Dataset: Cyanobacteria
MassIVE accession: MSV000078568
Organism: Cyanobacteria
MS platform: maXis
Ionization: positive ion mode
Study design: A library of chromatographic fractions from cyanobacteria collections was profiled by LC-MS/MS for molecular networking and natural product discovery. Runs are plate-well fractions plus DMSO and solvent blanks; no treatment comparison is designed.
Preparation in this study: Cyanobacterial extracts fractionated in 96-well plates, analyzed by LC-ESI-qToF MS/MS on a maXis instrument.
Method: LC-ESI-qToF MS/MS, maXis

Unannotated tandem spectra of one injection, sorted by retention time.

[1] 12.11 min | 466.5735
mz:
129.9860 138.0560 150.0249 158.9640 226.9504 228.2718 232.8925 242.2760 243.2853 256.3049 265.9566 266.2741 318.2018 329.1146 330.1191 348.8555 377.1833 382.0031 396.2258 412.4002 464.3043 464.5146
INTENSITY:
61.3 51.1 47.7 45.4 98.8 51.1 47.7 50.0 44.3 45.4 100.0 52.3 62.5 58.0 44.3 51.1 46.6 50.0 45.4 48.9 76.1 53.4

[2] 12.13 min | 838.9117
mz:
115.0955 158.9628 173.0776 175.1223 226.9497 227.9533 362.9255 430.9137 431.9141 432.9167 433.3817 498.9014 537.9083 566.8876 567.8907 605.9100 634.8709 702.8663 770.8499 771.4850 771.8542 835.6234
INTENSITY:
9.9 31.6 79.2 16.0 100.0 11.5 32.1 50.6 9.9 10.1 12.0 24.1 11.5 81.7 27.3 14.0 26.8 92.3 23.2 10.9 12.7 10.1

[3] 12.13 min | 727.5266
mz:
685.4344 686.4369 687.4395
INTENSITY:
100.0 47.3 11.6

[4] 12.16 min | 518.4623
mz:
109.0204 120.0437 134.0589 176.0967 195.0857 221.1157 301.1827 332.2553 360.3232 362.9324 369.1607 376.3175 390.2909 419.3357 420.3471 451.3245 458.3928 459.4065 460.4099 470.3864 515.2661 516.4066
INTENSITY:
10.3 9.7 9.5 8.8 16.1 8.8 9.2 13.6 8.6 16.7 9.2 20.2 9.4 18.0 15.6 10.3 100.0 48.3 12.8 11.9 11.0 13.2

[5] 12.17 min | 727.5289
mz:
84.0295 107.9673 226.9510 251.1162 262.1791 320.8672 362.9275 433.3033 434.3072 434.3362 494.5729 524.8394 578.7576 588.8462 684.3466 685.4347 686.4401 687.4422 688.4482 723.5925 724.4912 725.6109
INTENSITY:
2.1 2.1 6.1 2.5 2.1 4.1 2.5 3.1 2.2 2.6 2.3 2.2 2.2 2.3 2.1 100.0 42.0 10.8 3.6 2.5 2.3 3.8

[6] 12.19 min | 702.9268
mz:
151.0361 158.9637 226.9512 227.0322 279.2338 286.2614 294.9373 362.9229 363.9215 430.9145 495.2645 498.8941 500.8888 566.8855 634.8759 639.4113 659.2867 699.4440 699.5181 699.5990 700.5147 701.3810
INTENSITY:
9.6 38.2 86.1 12.1 12.4 9.6 36.4 33.2 13.5 100.0 21.5 24.3 10.0 21.5 13.4 11.5 10.4 10.6 18.0 24.9 12.6 11.1

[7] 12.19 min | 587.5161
mz:
122.1022 191.1061 207.0981 276.9538 300.3095 319.1298 319.2436 320.0548 332.2549 335.1863 364.9398 388.3082 389.3125 402.2911 445.3216 446.3260 486.3798 542.3528 551.8398 571.4300 572.4299 585.4360
INTENSITY:
32.9 31.5 69.8 32.2 31.5 32.2 32.9 33.6 34.2 61.6 34.9 44.5 33.6 33.6 49.3 36.3 43.8 36.3 37.0 86.3 67.1 100.0

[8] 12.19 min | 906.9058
mz:
226.9510 227.9506 232.1253 302.1644 362.9237 392.3065 430.9116 449.2613 462.9899 474.9366 563.8071 566.8856 569.3401 603.4920 634.8801 770.8492 772.8713 838.8423 840.8254 899.8624 903.5664 904.5542
INTENSITY:
100.0 9.3 10.9 9.7 30.8 9.1 18.6 12.0 10.1 10.5 9.5 13.0 10.1 9.3 16.9 12.2 12.0 25.2 11.4 10.9 10.7 12.2

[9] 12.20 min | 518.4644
mz:
162.0922 195.0919 226.9496 238.1863 258.1920 333.2536 359.3044 376.3182 386.9404 419.3390 420.3417 425.9038 451.3216 458.3994 459.3997 471.3687 515.2526 515.3640 516.3102 516.3542 516.5059 518.4633
INTENSITY:
16.5 40.9 22.8 15.2 15.5 24.1 20.5 23.8 19.1 19.5 29.4 16.2 22.1 100.0 59.1 17.8 25.4 22.8 15.8 25.1 18.5 23.4

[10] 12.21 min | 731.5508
mz:
149.1486 158.9638 226.9510 320.2499 321.1663 322.1709 335.1860 354.8845 362.9218 430.9152 433.3045 434.3068 494.5674 632.4607 686.4322 688.4304 713.4716 727.4537 728.0076 728.4723 728.5809 729.5534
INTENSITY:
4.6 4.6 15.9 7.1 100.0 10.9 12.2 4.2 11.7 9.6 45.1 13.8 4.2 4.7 13.5 6.5 7.0 13.9 12.3 8.9 5.5 7.1

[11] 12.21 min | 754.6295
mz:
158.9663 159.1137 173.1010 182.8468 226.9488 266.1733 332.2414 336.2518 352.3359 362.9333 377.3203 406.3572 439.3091 457.8472 533.3696 589.4388 686.4551 710.3802 711.3828 751.3040 752.4788 752.5724
INTENSITY:
54.4 40.4 29.8 31.0 58.5 28.7 32.2 100.0 33.3 40.4 64.3 28.7 36.9 29.8 32.8 39.8 33.9 47.9 45.0 34.5 30.4 42.7

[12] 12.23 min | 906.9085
mz:
158.9624 226.9508 227.9570 362.9253 410.3221 430.9114 447.8869 494.5648 498.9093 566.8912 634.8755 636.8670 702.8679 707.5252 770.8477 771.8455 838.8345 903.5603 903.6578 904.5684 904.6926 904.8777
INTENSITY:
21.9 73.0 15.5 32.2 15.7 56.6 13.8 22.8 37.0 52.6 45.7 14.0 49.5 15.0 100.0 13.6 24.6 37.8 20.7 18.8 29.0 17.3

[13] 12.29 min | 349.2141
mz:
219.1728 251.1384 275.1616 347.1482 347.1824 347.2122 347.2573
INTENSITY:
35.0 54.0 38.0 33.0 84.0 44.0 100.0

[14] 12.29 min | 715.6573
mz:
68.9071 206.1144 207.1178 215.1461 226.9524 234.1431 235.1442 249.1742 304.2195 318.2363 321.2559 357.3004 406.4092 418.3250 430.9135 433.2503 449.3348 462.3308 532.4667 586.4100 617.5066 713.5824
INTENSITY:
12.3 100.0 34.9 11.0 31.9 11.2 16.6 11.2 12.3 23.3 13.6 17.2 11.9 17.5 12.1 11.6 12.7 14.0 14.0 11.9 11.6 11.2

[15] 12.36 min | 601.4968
mz:
137.0543 158.9647 218.0541 226.9521 265.9599 294.9404 318.2399 336.2503 362.9237 430.9098 473.3942 483.3449 484.3527 485.3520 486.3623 498.8968 597.5033 598.4006 599.3142 599.3513 599.4296 599.8651
INTENSITY:
12.8 27.1 20.6 100.0 9.7 16.2 10.8 14.6 30.6 21.8 12.4 32.5 63.1 15.2 11.0 17.1 9.7 9.8 10.8 25.2 52.8 10.5

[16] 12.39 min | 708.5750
mz:
158.9635 226.9498 362.9288 417.3236 430.9081 466.5295 467.5414 495.2618 499.4232 507.1382 551.3329 575.1168 607.3884 653.5573 663.4519 664.4561 665.4628 704.5355 705.5067 706.1519 706.4857 706.5645
INTENSITY:
15.9 29.6 18.1 14.5 24.1 23.5 16.4 17.6 44.8 17.6 15.3 16.4 15.8 13.5 100.0 42.4 19.5 13.1 41.9 38.9 46.5 50.8

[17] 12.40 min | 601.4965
mz:
107.9674 129.9819 165.1179 182.1672 194.1225 200.9501 220.1227 226.9534 265.1913 278.1808 294.9493 310.9034 373.3023 396.2390 430.9236 444.3817 469.9209 484.3416 536.2941 555.2914 598.5355 599.4075
INTENSITY:
40.1 31.7 50.0 34.5 31.7 38.0 35.2 100.0 31.7 33.1 40.8 34.5 33.8 47.9 69.0 39.4 56.3 40.8 37.3 37.3 42.3 71.8

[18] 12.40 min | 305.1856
mz:
97.0794 263.1244 303.1024 303.1440 303.1898
INTENSITY:
28.4 33.6 100.0 59.0 26.1

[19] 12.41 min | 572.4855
mz:
93.0608 158.9670 201.1082 206.1142 226.9500 249.1524 295.1724 319.2439 346.2483 367.9155 407.3704 420.8754 499.3375 500.3363 514.3770 515.3675 516.3657 525.4221 527.3079 569.3098 570.3202 570.4452
INTENSITY:
48.7 37.3 35.3 51.3 48.7 40.0 32.7 34.7 29.3 34.0 30.0 32.0 41.4 36.0 34.0 100.0 77.4 32.7 35.3 93.3 42.0 43.3

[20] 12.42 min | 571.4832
mz:
95.0953 185.0553 194.0891 197.9762 226.9475 227.9568 265.9629 296.9803 407.1840 421.2263 499.3397 500.3411 503.3150 514.2955 515.3674 517.3691 558.4108 567.4614 568.3047 568.3768 568.5523 569.3155
INTENSITY:
15.6 15.3 18.1 17.4 16.3 16.7 16.0 15.6 15.6 24.0 54.1 23.3 18.4 19.8 41.0 21.9 15.6 19.1 19.4 18.4 15.3 100.0

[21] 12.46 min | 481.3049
mz:
145.8999 158.9606 175.1759 221.1361 226.9511 284.2978 359.1869 364.2513 364.3539 415.2993 436.3411 440.4665 441.2922 477.3286 479.2451
INTENSITY:
59.8 58.6 52.9 46.0 37.9 47.1 57.5 43.7 42.5 52.9 50.6 56.3 100.0 43.7 37.9

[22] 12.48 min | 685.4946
mz:
151.0361 189.0892 198.9630 226.9515 297.2717 312.2661 315.1672 362.9236 379.9217 404.2213 447.8954 477.3235 482.9067 527.3619 540.8936 591.8294 606.8846 613.3737 634.8622 683.2325 683.4337 683.5206
INTENSITY:
25.8 17.4 22.0 55.9 18.6 19.9 17.8 65.2 17.8 19.9 17.8 19.5 17.8 22.5 22.0 18.2 19.5 20.3 22.5 18.2 100.0 38.6

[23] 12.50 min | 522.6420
mz:
149.8839 158.9643 184.8832 226.9532 227.9598 239.1456 248.2044 270.3165 290.7032 320.8622 326.9815 330.8415 377.2925 388.8537 419.3563 420.3500 441.2948 441.4997 456.8440 474.2383 485.7847 520.5818
INTENSITY:
29.4 26.4 37.6 80.2 30.4 24.4 27.4 40.1 26.9 36.1 27.9 45.7 24.9 46.2 38.6 25.4 24.9 29.4 43.1 25.9 26.9 100.0
